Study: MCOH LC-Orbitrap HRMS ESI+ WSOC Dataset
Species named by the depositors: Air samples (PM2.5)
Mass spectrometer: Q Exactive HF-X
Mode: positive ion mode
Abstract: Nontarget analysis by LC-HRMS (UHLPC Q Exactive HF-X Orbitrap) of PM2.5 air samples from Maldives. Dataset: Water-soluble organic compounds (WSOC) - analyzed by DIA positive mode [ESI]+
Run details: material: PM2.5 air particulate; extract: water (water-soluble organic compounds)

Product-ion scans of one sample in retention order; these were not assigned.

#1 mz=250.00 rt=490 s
# Peak m/z;RA
55.0546;78
59.0607;69
70.0653;35
71.0493;69
83.0931;64
88.0818;64
100.1156;34
148.0969;65
170.1541;52
230.1752;100

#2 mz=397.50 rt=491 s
# Peak m/z;RA
55.0546;13
59.0607;100
67.0544;4
79.0591;6
81.0773;3
83.0931;13
91.0595;7
95.0535;4
100.1155;71
101.1178;5

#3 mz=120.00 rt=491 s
# Peak m/z;RA
53.0390;4
55.0546;100
56.0579;5
58.0654;6
60.0447;11
79.0591;6
81.0773;9
83.0931;23
91.0595;6
101.1097;4

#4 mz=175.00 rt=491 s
# Peak m/z;RA
55.0546;43
58.0654;18
72.0808;20
74.0601;24
80.0544;15
81.0773;14
83.0931;50
84.0875;100
148.0870;85
166.1591;33

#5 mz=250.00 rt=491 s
# Peak m/z;RA
55.0546;81
59.0607;70
70.0652;42
71.0492;68
83.0931;61
88.0817;62
100.1155;35
148.0969;63
170.1540;54
230.1752;100

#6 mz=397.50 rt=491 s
# Peak m/z;RA
55.0546;14
59.0607;100
67.0544;4
79.0591;6
81.0773;4
83.0931;14
91.0595;8
95.0535;4
100.1155;66
101.1178;5

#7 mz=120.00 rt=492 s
# Peak m/z;RA
55.0546;100
56.0579;4
58.0654;6
60.0447;11
67.0544;4
79.0591;5
81.0773;8
83.0931;23
91.0595;6
101.1098;4

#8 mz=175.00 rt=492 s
# Peak m/z;RA
55.0546;46
58.0654;18
72.0809;20
74.0601;22
81.0773;15
83.0931;50
84.0875;100
91.0595;14
148.0870;79
166.1592;32

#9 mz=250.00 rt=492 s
# Peak m/z;RA
55.0546;75
59.0607;61
70.0652;51
71.0492;69
83.0931;62
88.0818;66
148.0969;63
170.1540;65
212.1646;42
230.1752;100

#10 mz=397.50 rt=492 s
# Peak m/z;RA
55.0546;14
59.0606;100
67.0544;4
79.0591;6
81.0773;4
83.0931;16
91.0595;8
95.0535;4
100.1155;81
101.1178;5

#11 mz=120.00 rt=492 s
# Peak m/z;RA
53.0390;5
55.0546;100
56.0579;5
58.0654;6
60.0447;12
79.0591;5
81.0773;8
83.0931;22
91.0595;5
101.1097;5

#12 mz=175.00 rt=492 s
# Peak m/z;RA
55.0546;45
58.0654;18
65.0388;15
72.0809;20
74.0601;24
83.0931;50
84.0875;100
91.0595;16
148.0870;89
166.1591;33

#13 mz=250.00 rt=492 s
# Peak m/z;RA
55.0546;78
59.0607;59
70.0652;61
71.0492;73
83.0931;67
88.0818;70
148.0969;64
170.1540;67
212.1646;48
230.1752;100

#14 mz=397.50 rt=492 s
# Peak m/z;RA
55.0546;14
59.0606;100
67.0544;4
79.0591;6
81.0773;4
83.0931;15
91.0595;8
95.0535;4
100.1155;74
101.1178;5

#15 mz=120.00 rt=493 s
# Peak m/z;RA
53.0390;5
55.0546;100
56.0579;5
58.0654;7
60.0447;12
79.0591;6
81.0773;9
83.0931;22
91.0595;6
110.0601;5

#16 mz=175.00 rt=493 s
# Peak m/z;RA
55.0546;52
58.0654;20
65.0388;15
72.0809;22
74.0601;27
81.0773;18
83.0931;55
84.0875;99
148.0870;100
166.1592;30

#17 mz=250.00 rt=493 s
# Peak m/z;RA
55.0546;87
59.0607;63
70.0653;72
71.0493;77
83.0931;68
88.0818;78
148.0970;66
170.1541;72
212.1647;56
230.1753;100

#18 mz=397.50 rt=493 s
# Peak m/z;RA
55.0546;14
59.0607;100
67.0544;4
79.0591;6
81.0773;4
83.0931;16
91.0595;8
95.0535;5
100.1155;80
101.1178;6

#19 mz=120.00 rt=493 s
# Peak m/z;RA
53.0390;5
55.0546;100
56.0579;5
58.0654;6
60.0447;12
79.0591;6
81.0773;8
83.0931;21
91.0595;6
110.0602;5

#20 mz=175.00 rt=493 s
# Peak m/z;RA
55.0546;52
58.0654;17
72.0809;19
74.0601;26
81.0773;16
83.0931;55
84.0875;100
97.0682;16
148.0870;100
166.1592;32

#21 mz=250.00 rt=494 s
# Peak m/z;RA
55.0546;84
59.0607;59
70.0653;81
71.0493;78
83.0931;74
88.0818;75
148.0970;63
170.1541;71
212.1647;67
230.1752;100

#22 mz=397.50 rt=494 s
# Peak m/z;RA
55.0546;15
59.0606;100
67.0544;4
79.0591;6
81.0773;4
83.0931;14
91.0595;7
95.0535;4
100.1155;70
101.1178;5

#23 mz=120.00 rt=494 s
# Peak m/z;RA
53.0390;5
55.0546;100
58.0654;7
60.0447;13
79.0591;6
81.0773;9
83.0931;22
91.0595;7
101.1097;5
110.0602;6

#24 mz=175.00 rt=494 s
# Peak m/z;RA
55.0546;48
58.0654;18
72.0809;20
74.0601;25
81.0773;18
83.0931;56
84.0875;89
97.0682;20
148.0870;100
166.1592;28

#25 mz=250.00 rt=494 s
# Peak m/z;RA
55.0546;69
59.0607;53
70.0652;68
71.0492;58
83.0931;54
88.0818;56
89.0658;100
170.1541;53
212.1646;56
230.1752;78

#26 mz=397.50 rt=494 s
# Peak m/z;RA
55.0546;19
59.0607;100
67.0544;4
79.0591;6
81.0773;3
83.0931;17
91.0595;7
95.0535;4
100.1155;100
101.1178;7

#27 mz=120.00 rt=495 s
# Peak m/z;RA
53.0390;5
55.0546;100
58.0655;6
60.0447;13
79.0591;7
81.0773;9
83.0931;22
91.0595;8
101.1098;5
110.0602;6

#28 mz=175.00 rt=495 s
# Peak m/z;RA
55.0546;51
58.0654;18
72.0809;20
74.0601;26
81.0773;20
83.0931;54
84.0875;83
97.0682;30
148.0870;100
166.1592;27

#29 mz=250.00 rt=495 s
# Peak m/z;RA
55.0546;31
59.0607;30
70.0653;37
71.0493;26
83.0931;28
88.0818;28
89.0658;100
170.1541;26
212.1647;34
230.1753;37

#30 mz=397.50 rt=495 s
# Peak m/z;RA
55.0546;21
59.0607;96
67.0544;3
79.0591;6
81.0773;4
83.0931;17
91.0595;7
95.0536;4
100.1156;100
101.1179;7

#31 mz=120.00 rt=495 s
# Peak m/z;RA
53.0390;5
55.0546;100
56.0579;5
58.0654;6
60.0447;13
79.0591;5
81.0773;7
83.0931;21
91.0595;6
110.0602;6

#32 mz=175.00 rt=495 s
# Peak m/z;RA
55.0546;51
72.0809;19
74.0601;24
79.0591;17
81.0773;23
83.0931;58
84.0875;86
97.0682;35
148.0870;100
166.1592;26

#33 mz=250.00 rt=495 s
# Peak m/z;RA
55.0546;23
59.0607;22
70.0653;25
71.0492;16
83.0931;17
88.0818;15
89.0658;100
133.0860;21
212.1647;21
230.1752;21

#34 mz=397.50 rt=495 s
# Peak m/z;RA
55.0546;24
59.0607;92
67.0544;4
79.0591;5
81.0773;3
83.0931;18
91.0595;6
95.0535;4
100.1155;100
101.1178;7

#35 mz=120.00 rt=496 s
# Peak m/z;RA
53.0390;5
55.0546;100
56.0579;5
58.0654;6
60.0447;13
79.0591;6
81.0773;8
83.0931;22
91.0595;7
110.0601;6

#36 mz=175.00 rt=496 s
# Peak m/z;RA
55.0546;53
72.0808;19
74.0601;21
79.0591;18
81.0773;22
83.0931;60
84.0875;85
97.0682;50
148.0870;100
166.1591;26

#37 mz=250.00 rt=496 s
# Peak m/z;RA
55.0546;16
59.0607;20
70.0653;18
71.0493;12
83.0931;13
88.0818;10
89.0658;100
133.0860;20
212.1647;17
230.1753;13

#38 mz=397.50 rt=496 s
# Peak m/z;RA
55.0546;20
59.0607;77
79.0591;4
81.0773;3
83.0931;15
91.0595;5
95.0536;3
100.1155;100
101.1178;7
105.0712;3

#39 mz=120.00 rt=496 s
# Peak m/z;RA
53.0390;6
55.0546;100
56.0579;5
58.0654;7
60.0447;12
79.0591;6
81.0773;8
83.0931;21
91.0595;7
110.0601;7

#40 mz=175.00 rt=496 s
# Peak m/z;RA
55.0546;58
74.0601;25
79.0591;21
81.0773;27
83.0931;68
84.0875;79
91.0594;19
97.0682;75
148.0870;100
166.1592;23

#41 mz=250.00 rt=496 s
# Peak m/z;RA
55.0546;12
59.0607;18
70.0653;14
83.0931;9
88.0818;7
89.0658;100
130.0864;8
133.0860;20
212.1647;15
230.1753;9

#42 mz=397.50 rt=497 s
# Peak m/z;RA
55.0546;20
59.0607;65
79.0591;4
81.0773;3
83.0931;15
91.0595;5
95.0536;2
100.1156;100
101.1178;7
105.0712;2

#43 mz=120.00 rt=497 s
# Peak m/z;RA
53.0390;5
55.0546;100
58.0654;6
60.0447;13
79.0591;6
81.0773;9
83.0931;22
91.0595;9
100.0792;5
110.0602;7

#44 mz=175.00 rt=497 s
# Peak m/z;RA
55.0546;57
74.0601;23
79.0591;21
81.0773;26
83.0931;71
84.0875;71
97.0682;95
114.0915;19
148.0870;100
166.1593;20

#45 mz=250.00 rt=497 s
# Peak m/z;RA
55.0546;11
59.0607;17
70.0653;14
71.0493;5
83.0931;8
89.0659;100
130.0865;7
133.0861;20
212.1647;14
230.1754;5

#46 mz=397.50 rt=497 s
# Peak m/z;RA
55.0546;24
59.0607;81
79.0591;5
81.0773;3
83.0931;18
91.0595;6
95.0535;3
100.1156;100
101.1178;7
105.0712;3

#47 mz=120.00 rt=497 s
# Peak m/z;RA
53.0390;5
55.0546;100
56.0579;5
58.0654;6
60.0447;12
79.0591;6
81.0773;8
83.0931;22
91.0595;8
110.0602;8

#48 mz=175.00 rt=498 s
# Peak m/z;RA
55.0546;59
74.0601;19
79.0591;19
81.0773;24
83.0931;64
84.0875;55
97.0682;100
114.0915;18
148.0870;80
166.1592;17

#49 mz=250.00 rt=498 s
# Peak m/z;RA
55.0546;12
59.0607;18
70.0653;14
83.0931;8
89.0659;100
97.0682;6
130.0864;8
133.0860;20
212.1647;14
230.1753;5

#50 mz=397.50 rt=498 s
# Peak m/z;RA
55.0546;19
59.0607;70
79.0591;4
81.0773;3
83.0931;15
91.0595;5
95.0535;3
100.1155;100
101.1178;7
105.0712;3

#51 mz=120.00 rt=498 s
# Peak m/z;RA
53.0026;4
53.0390;5
55.0546;100
58.0654;7
60.0447;13
79.0591;7
81.0773;8
83.0931;22
91.0595;8
110.0601;7

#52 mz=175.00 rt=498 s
# Peak m/z;RA
55.0546;44
74.0601;15
79.0591;14
81.0773;20
83.0931;59
84.0875;40
97.0682;100
114.0914;17
148.0870;66
166.1592;12

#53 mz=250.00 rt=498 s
# Peak m/z;RA
55.0546;12
59.0607;18
70.0652;13
83.0931;7
89.0658;100
97.0682;7
130.0864;7
133.0860;19
196.1697;6
212.1646;15

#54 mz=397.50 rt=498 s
# Peak m/z;RA
55.0546;17
59.0607;63
79.0591;4
81.0773;2
83.0931;15
91.0595;5
95.0535;2
100.1155;100
101.1178;7
105.0712;3

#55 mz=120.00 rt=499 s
# Peak m/z;RA
53.0390;5
55.0546;100
56.0579;5
58.0654;6
60.0447;14
79.0591;7
81.0773;9
83.0931;23
91.0595;9
110.0601;8

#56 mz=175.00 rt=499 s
# Peak m/z;RA
55.0546;39
74.0601;12
79.0591;13
81.0773;16
83.0931;51
84.0875;29
96.0852;10
97.0682;100
114.0914;16
148.0870;52

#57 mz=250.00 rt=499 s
# Peak m/z;RA
55.0546;13
59.0607;19
70.0652;17
83.0931;9
89.0658;100
97.0682;12
130.0864;10
133.0860;21
196.1697;9
212.1646;18

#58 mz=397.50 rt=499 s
# Peak m/z;RA
55.0546;21
59.0607;79
79.0591;5
81.0773;3
83.0931;16
91.0595;6
100.1155;100
101.1178;7
105.0712;3
196.1698;3

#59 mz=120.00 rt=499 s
# Peak m/z;RA
53.0390;6
55.0546;100
58.0654;6
60.0447;13
67.0544;5
79.0591;7
81.0773;8
83.0931;22
91.0595;8
110.0601;8

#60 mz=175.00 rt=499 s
# Peak m/z;RA
55.0546;35
74.0601;9
79.0591;11
81.0773;12
83.0931;46
84.0875;20
97.0682;100
100.1155;10
114.0915;14
148.0870;39

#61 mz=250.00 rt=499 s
# Peak m/z;RA
55.0546;15
59.0607;23
70.0652;17
83.0931;10
89.0658;100
97.0682;16
130.0864;11
133.0860;22
196.1697;14
212.1646;22

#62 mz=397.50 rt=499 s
# Peak m/z;RA
55.0546;27
59.0607;100
79.0591;7
81.0773;4
83.0931;19
91.0595;8
100.1156;91
101.1178;6
105.0712;5
196.1697;4

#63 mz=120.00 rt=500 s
# Peak m/z;RA
53.0390;5
55.0546;100
58.0654;7
60.0447;14
67.0544;6
79.0591;8
81.0773;8
83.0931;25
91.0595;9
110.0601;10

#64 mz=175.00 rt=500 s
# Peak m/z;RA
55.0546;32
79.0591;10
81.0773;12
83.0931;44
84.0875;15
96.0852;9
97.0682;100
100.1155;10
114.0914;14
148.0870;30

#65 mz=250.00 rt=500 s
# Peak m/z;RA
55.0546;20
59.0607;27
70.0653;23
83.0931;13
89.0658;100
97.0682;24
130.0864;14
133.0860;20
196.1697;20
212.1646;27

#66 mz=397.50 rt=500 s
# Peak m/z;RA
55.0546;22
59.0607;100
79.0591;7
81.0774;5
83.0932;17
91.0595;8
100.1156;94
101.1179;7
105.0713;4
196.1698;7

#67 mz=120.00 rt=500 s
# Peak m/z;RA
53.0390;5
55.0546;100
58.0654;7
60.0447;13
67.0544;5
79.0591;7
81.0773;9
83.0931;23
91.0595;10
110.0601;9

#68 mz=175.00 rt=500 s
# Peak m/z;RA
55.0546;30
79.0591;9
81.0773;9
83.0931;42
84.0875;11
96.0852;9
97.0682;100
100.1155;11
114.0915;14
148.0870;25

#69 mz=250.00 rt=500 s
# Peak m/z;RA
55.0546;27
59.0607;31
70.0652;29
83.0931;18
89.0658;100
97.0682;39
130.0863;18
133.0860;19
196.1697;35
212.1646;34

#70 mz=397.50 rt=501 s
# Peak m/z;RA
55.0546;19
59.0607;100
79.0591;7
81.0773;4
83.0931;16
91.0595;8
100.1155;85
101.1178;6
105.0712;4
196.1697;8

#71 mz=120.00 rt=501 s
# Peak m/z;RA
53.0390;6
55.0546;100
58.0654;8
60.0447;13
67.0544;5
79.0591;8
81.0773;8
83.0931;21
91.0595;10
110.0602;9

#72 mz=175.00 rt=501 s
# Peak m/z;RA
55.0546;30
79.0591;8
81.0773;7
83.0931;40
84.0875;8
96.0852;9
97.0682;100
100.1155;10
114.0914;14
148.0870;19

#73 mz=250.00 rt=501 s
# Peak m/z;RA
55.0546;36
59.0607;41
70.0653;37
83.0931;26
89.0658;100
97.0682;59
100.1156;22
130.0864;26
196.1698;56
212.1647;45

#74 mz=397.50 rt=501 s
# Peak m/z;RA
55.0546;17
59.0607;100
79.0591;7
81.0773;5
83.0931;15
91.0595;8
97.0682;5
100.1155;72
101.1178;5
196.1697;10

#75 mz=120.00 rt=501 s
# Peak m/z;RA
53.0390;6
55.0546;100
58.0655;8
60.0447;13
67.0544;6
79.0591;9
81.0773;9
83.0931;21
91.0595;10
110.0602;10

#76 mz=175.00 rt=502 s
# Peak m/z;RA
55.0546;26
79.0591;7
83.0931;40
84.0875;7
96.0852;9
97.0682;100
98.0715;7
100.1156;10
114.0914;15
148.0870;15

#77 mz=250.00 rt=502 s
# Peak m/z;RA
55.0546;54
59.0607;51
70.0653;48
83.0931;36
89.0658;100
97.0682;100
100.1156;38
130.0864;32
196.1697;93
212.1647;65

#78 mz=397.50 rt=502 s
# Peak m/z;RA
55.0546;16
59.0607;100
79.0591;7
81.0773;5
83.0931;14
91.0595;8
97.0682;6
100.1155;67
101.1178;5
196.1697;12

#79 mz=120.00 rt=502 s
# Peak m/z;RA
53.0390;6
55.0546;100
58.0654;8
60.0447;13
67.0544;6
79.0591;8
81.0773;9
83.0931;22
91.0595;11
110.0601;10

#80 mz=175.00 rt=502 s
# Peak m/z;RA
55.0546;26
79.0591;6
81.0773;5
83.0931;39
96.0852;8
97.0682;100
98.0716;6
100.1156;10
114.0915;14
148.0871;13

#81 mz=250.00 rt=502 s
# Peak m/z;RA
55.0546;41
59.0607;36
70.0653;35
83.0931;30
89.0659;59
97.0682;100
100.1156;33
114.0915;26
196.1698;95
212.1647;50

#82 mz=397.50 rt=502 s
# Peak m/z;RA
55.0546;16
59.0607;100
79.0591;8
81.0773;5
83.0931;12
91.0595;8
95.0535;5
97.0682;7
100.1155;57
196.1696;15

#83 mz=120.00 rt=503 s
# Peak m/z;RA
53.0390;6
55.0546;100
58.0654;8
60.0447;14
67.0544;6
79.0591;10
81.0773;8
83.0931;21
91.0595;11
110.0602;10

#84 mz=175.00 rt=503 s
# Peak m/z;RA
55.0546;27
79.0591;7
81.0773;4
83.0931;40
96.0852;8
97.0682;100
98.0716;7
100.1156;10
114.0915;14
148.0870;9

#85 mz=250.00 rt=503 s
# Peak m/z;RA
55.0546;39
59.0607;31
70.0653;28
83.0931;27
89.0659;35
97.0682;100
100.1156;33
111.0806;27
196.1697;91
212.1647;41

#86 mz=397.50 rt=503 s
# Peak m/z;RA
55.0546;16
59.0607;100
79.0591;8
81.0773;5
83.0931;13
91.0595;8
95.0535;5
97.0682;9
100.1155;49
196.1696;16

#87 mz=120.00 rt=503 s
# Peak m/z;RA
55.0182;6
55.0546;100
58.0654;8
60.0447;15
67.0544;7
79.0591;11
81.0773;10
83.0931;22
91.0594;12
110.0601;11

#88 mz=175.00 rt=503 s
# Peak m/z;RA
55.0182;4
55.0546;28
79.0591;7
83.0931;40
96.0852;9
97.0682;100
98.0715;7
100.1155;10
114.0914;15
148.0870;7

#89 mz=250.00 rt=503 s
# Peak m/z;RA
55.0546;32
59.0607;26
83.0931;24
97.0682;100
100.1155;33
111.0805;29
114.0914;24
196.1696;97
212.1646;36
214.1803;22

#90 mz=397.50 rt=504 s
# Peak m/z;RA
55.0546;15
59.0606;100
79.0591;9
81.0773;5
83.0931;13
91.0595;10
95.0535;5
97.0682;11
100.1155;51
196.1696;26

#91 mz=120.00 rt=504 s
# Peak m/z;RA
53.0390;7
55.0546;100
58.0654;9
60.0447;15
67.0544;7
79.0591;13
81.0773;11
83.0931;23
91.0595;13
110.0602;10

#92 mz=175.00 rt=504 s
# Peak m/z;RA
55.0182;4
55.0546;27
79.0591;6
83.0931;38
96.0852;8
97.0682;100
98.0716;7
100.1156;10
114.0915;14
148.0870;6

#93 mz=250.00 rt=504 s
# Peak m/z;RA
55.0546;33
59.0607;26
83.0931;23
97.0682;100
100.1156;33
111.0806;34
114.0915;24
196.1697;93
212.1647;33
214.1804;22

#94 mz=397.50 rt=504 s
# Peak m/z;RA
55.0546;16
59.0606;100
79.0591;10
81.0773;6
83.0931;14
91.0595;10
95.0535;6
97.0682;14
100.1155;50
196.1697;34

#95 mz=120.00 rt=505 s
# Peak m/z;RA
53.0390;7
55.0182;7
55.0546;100
58.0654;9
60.0447;14
79.0591;11
81.0773;9
83.0931;21
91.0595;13
110.0601;10

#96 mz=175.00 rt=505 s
# Peak m/z;RA
55.0182;4
55.0546;26
79.0591;6
83.0931;38
96.0852;8
97.0682;100
98.0715;7
100.1155;10
114.0914;14
148.0870;5

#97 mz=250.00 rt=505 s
# Peak m/z;RA
55.0546;31
59.0606;20
83.0931;22
97.0682;100
100.1155;33
111.0805;37
114.0914;21
196.1696;99
212.1646;25
214.1802;20

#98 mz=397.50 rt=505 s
# Peak m/z;RA
55.0546;17
59.0606;100
79.0591;10
81.0773;5
83.0931;13
91.0595;9
95.0535;5
97.0682;15
100.1155;41
196.1696;32

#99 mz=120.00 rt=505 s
# Peak m/z;RA
53.0390;7
55.0546;100
58.0654;8
60.0447;15
67.0544;7
79.0591;13
81.0773;11
83.0931;22
91.0595;12
110.0602;10

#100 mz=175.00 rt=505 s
# Peak m/z;RA
55.0182;4
55.0546;23
79.0591;6
83.0931;39
96.0852;8
97.0682;100
98.0716;7
100.1156;10
114.0915;14
148.0870;4
